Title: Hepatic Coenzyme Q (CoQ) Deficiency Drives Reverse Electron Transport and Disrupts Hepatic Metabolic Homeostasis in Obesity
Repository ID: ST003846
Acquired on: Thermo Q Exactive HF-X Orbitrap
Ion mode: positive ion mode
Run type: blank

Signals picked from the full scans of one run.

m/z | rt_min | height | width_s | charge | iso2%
117.092 | 20.07 | 7.7e3 | 20 | - | -
182.118 | 20.07 | 7.3e3 | 11 | - | -
393.292 | 20.07 | 5.8e3 | 15 | - | -
207.915 | 20.09 | 8.3e3 | 27 | - | -
273.974 | 20.09 | 6.8e3 | 12 | - | -
239.998 | 20.12 | 2.1e4 | 95 | - | -
390.260 | 20.12 | 1.4e4 | 94 | - | -
267.172 | 20.12 | 1.2e4 | 120 | - | -
180.896 | 20.12 | 9.6e3 | 47 | - | -
683.603 | 20.12 | 9.3e3 | 14 | - | -
138.980 | 20.12 | 7.8e3 | 16 | - | -
564.360 | 20.12 | 6.9e3 | 11 | - | -
250.892 | 20.14 | 1.0e4 | 63 | - | -
305.970 | 20.14 | 7.9e3 | 19 | - | -
86.097 | 20.14 | 7.3e3 | 8 | - | -
277.202 | 20.16 | 1.2e4 | 34 | - | -
181.170 | 20.16 | 8.4e3 | 23 | - | -
124.076 | 20.16 | 7.0e3 | 11 | - | -
192.139 | 20.18 | 3.0e4 | 31 | - | -
238.964 | 20.18 | 1.8e4 | 82 | - | -
128.071 | 20.18 | 1.1e4 | 26 | - | -
404.883 | 20.18 | 1.0e4 | 22 | - | -
166.142 | 20.18 | 9.4e3 | 46 | - | -
344.153 | 20.18 | 6.9e3 | 12 | - | -
308.886 | 20.21 | 1.9e4 | 100 | - | -
276.196 | 20.21 | 1.2e4 | 32 | - | -
252.929 | 20.21 | 6.9e3 | 7 | - | -
264.943 | 20.23 | 2.1e4 | 101 | - | -
193.170 | 20.23 | 1.0e4 | 91 | - | -
208.181 | 20.23 | 6.7e3 | 11 | - | -
136.950 | 20.25 | 2.8e4 | 123 | - | -
217.164 | 20.25 | 1.0e4 | 59 | - | -
283.263 | 20.25 | 7.5e3 | 23 | - | -
241.032 | 20.27 | 2.4e4 | 104 | - | -
164.144 | 20.27 | 1.3e4 | 22 | - | -
195.150 | 20.27 | 1.2e4 | 53 | - | -
222.885 | 20.27 | 1.1e4 | 18 | - | -
126.092 | 20.27 | 1.1e4 | 50 | - | -
182.082 | 20.27 | 8.9e3 | 26 | - | -
97.065 | 20.27 | 6.9e3 | 9 | - | -
184.920 | 20.27 | 5.8e3 | 8 | - | -
155.143 | 20.30 | 1.3e4 | 16 | - | -
166.087 | 20.30 | 1.1e4 | 115 | - | -
155.118 | 20.30 | 1.0e4 | 25 | - | -
346.132 | 20.30 | 9.3e3 | 28 | - | -
743.662 | 20.30 | 9.1e3 | 12 | - | -
461.359 | 20.30 | 6.9e3 | 8 | - | -
239.082 | 20.32 | 1.7e4 | 52 | - | -
169.134 | 20.32 | 1.3e4 | 27 | - | -
249.065 | 20.32 | 9.4e3 | 12 | - | -
218.016 | 20.34 | 1.5e4 | 95 | - | -
126.128 | 20.34 | 1.2e4 | 66 | - | -
184.145 | 20.34 | 8.5e3 | 9 | - | -
86.097 | 20.34 | 8.1e3 | 8 | - | -
259.191 | 20.34 | 7.9e3 | 25 | - | -
180.039 | 20.36 | 1.1e4 | 23 | - | -
250.192 | 20.38 | 1.2e4 | 32 | - | -
421.336 | 20.38 | 9.2e3 | 55 | - | -
321.914 | 20.38 | 7.4e3 | 16 | - | -
228.196 | 20.38 | 6.2e3 | 7 | - | -
178.159 | 20.41 | 9.8e3 | 12 | - | -
118.123 | 20.41 | 8.5e3 | 16 | - | -
216.982 | 20.43 | 2.0e4 | 97 | - | -
220.888 | 20.43 | 1.8e4 | 92 | - | -
135.092 | 20.43 | 1.4e4 | 31 | - | -
140.032 | 20.43 | 1.3e4 | 33 | - | -
217.163 | 20.43 | 1.1e4 | 82 | - | -
212.165 | 20.43 | 9.5e3 | 23 | - | -
87.092 | 20.43 | 8.9e3 | 8 | - | -
334.865 | 20.46 | 1.6e4 | 102 | - | -
235.077 | 20.46 | 7.9e3 | 8 | - | -
239.070 | 20.46 | 7.2e3 | 12 | - | -
236.129 | 20.46 | 7.1e3 | 10 | - | -
242.175 | 20.50 | 8.0e3 | 13 | - | -
220.914 | 20.56 | 8.8e3 | 25 | - | -
160.009 | 20.56 | 8.5e3 | 13 | - | -
184.003 | 20.56 | 7.6e3 | 9 | - | -
115.965 | 20.56 | 7.3e3 | 10 | - | -
314.142 | 20.56 | 6.2e3 | 12 | - | -
199.170 | 20.58 | 9.6e3 | 19 | - | -
101.108 | 20.60 | 2.4e4 | 54 | - | -
99.092 | 20.60 | 1.2e4 | 38 | - | -
193.144 | 20.60 | 1.0e4 | 23 | - | -
281.090 | 20.60 | 9.5e3 | 10 | - | -
282.953 | 20.60 | 7.3e3 | 15 | - | -
461.359 | 20.60 | 7.0e3 | 10 | - | -
121.029 | 20.63 | 8.7e3 | 17 | - | -
380.922 | 20.63 | 7.6e3 | 11 | - | -
280.887 | 20.63 | 7.2e3 | 15 | - | -
160.017 | 20.65 | 9.6e3 | 30 | - | -
157.170 | 20.65 | 8.4e3 | 18 | - | -
236.128 | 20.67 | 1.1e4 | 19 | - | -
221.966 | 20.67 | 9.0e3 | 23 | - | -
153.101 | 20.67 | 8.8e3 | 24 | - | -
283.263 | 20.67 | 6.7e3 | 10 | - | -
157.134 | 20.70 | 2.3e4 | 55 | - | -
374.858 | 20.70 | 1.4e4 | 70 | - | -
235.077 | 20.70 | 1.1e4 | 21 | - | -
101.985 | 20.70 | 1.1e4 | 21 | - | -
309.227 | 20.70 | 1.0e4 | 14 | - | -
